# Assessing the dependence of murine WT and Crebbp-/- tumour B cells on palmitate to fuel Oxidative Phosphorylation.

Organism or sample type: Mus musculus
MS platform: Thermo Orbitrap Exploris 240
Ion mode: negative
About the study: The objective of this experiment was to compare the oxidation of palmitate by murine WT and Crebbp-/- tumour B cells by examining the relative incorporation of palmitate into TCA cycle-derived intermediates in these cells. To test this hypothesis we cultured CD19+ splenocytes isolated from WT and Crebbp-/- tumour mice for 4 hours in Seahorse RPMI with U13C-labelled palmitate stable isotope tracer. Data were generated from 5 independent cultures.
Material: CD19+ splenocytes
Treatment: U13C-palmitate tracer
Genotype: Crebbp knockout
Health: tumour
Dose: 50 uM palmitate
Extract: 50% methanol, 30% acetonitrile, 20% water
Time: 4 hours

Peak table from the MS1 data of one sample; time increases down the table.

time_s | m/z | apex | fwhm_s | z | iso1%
541 | 104.034 | 1.5e5 | 8 | - | -
541 | 105.038 | 1.3e5 | 515 | - | -
541 | 589.023 | 1.3e5 | 9 | - | -
541 | 195.969 | 1.1e5 | 8 | - | -
541 | 730.044 | 6.6e4 | 7 | - | -
541 | 323.078 | 5.7e4 | 8 | - | -
541 | 223.994 | 4.7e4 | 8 | - | -
541 | 160.025 | 4.2e4 | 10 | - | -
541 | 281.953 | 4.0e4 | 7 | - | -
541 | 263.942 | 4.0e4 | 7 | - | -
541 | 324.982 | 3.8e4 | 6 | - | -
542 | 161.994 | 2.0e5 | 10 | - | -
542 | 514.101 | 1.8e5 | 8 | 1 | 15
542 | 466.014 | 1.4e5 | 7 | - | -
542 | 150.031 | 1.2e5 | 7 | - | -
542 | 567.041 | 1.0e5 | 8 | - | -
542 | 179.992 | 8.1e4 | 7 | - | -
542 | 324.995 | 7.4e4 | 7 | - | -
542 | 466.002 | 6.6e4 | 13 | - | -
542 | 103.004 | 5.7e4 | 25 | - | -
542 | 380.990 | 5.5e4 | 6 | - | -
542 | 260.089 | 5.3e4 | 8 | - | -
542 | 361.007 | 5.1e4 | 7 | - | -
542 | 429.077 | 3.7e4 | 6 | - | -
542 | 703.206 | 3.6e4 | 7 | - | -
543 | 492.119 | 2.3e5 | 7 | 1 | 14
543 | 320.075 | 1.1e5 | 6 | - | -
543 | 428.027 | 8.5e4 | 15 | - | -
543 | 503.999 | 7.7e4 | 14 | - | -
543 | 399.046 | 6.1e4 | 8 | - | -
543 | 163.025 | 5.7e4 | 15 | - | -
543 | 241.960 | 5.3e4 | 7 | - | -
543 | 180.004 | 4.5e4 | 9 | - | -
543 | 359.008 | 4.3e4 | 6 | - | -
543 | 229.012 | 3.7e4 | 8 | - | -
544 | 444.032 | 6.8e5 | 7 | 1 | 6
544 | 217.989 | 5.1e5 | 8 | - | -
544 | 340.998 | 4.1e5 | 6 | - | -
544 | 422.050 | 4.0e5 | 6 | - | -
544 | 704.088 | 3.4e5 | 5 | - | -
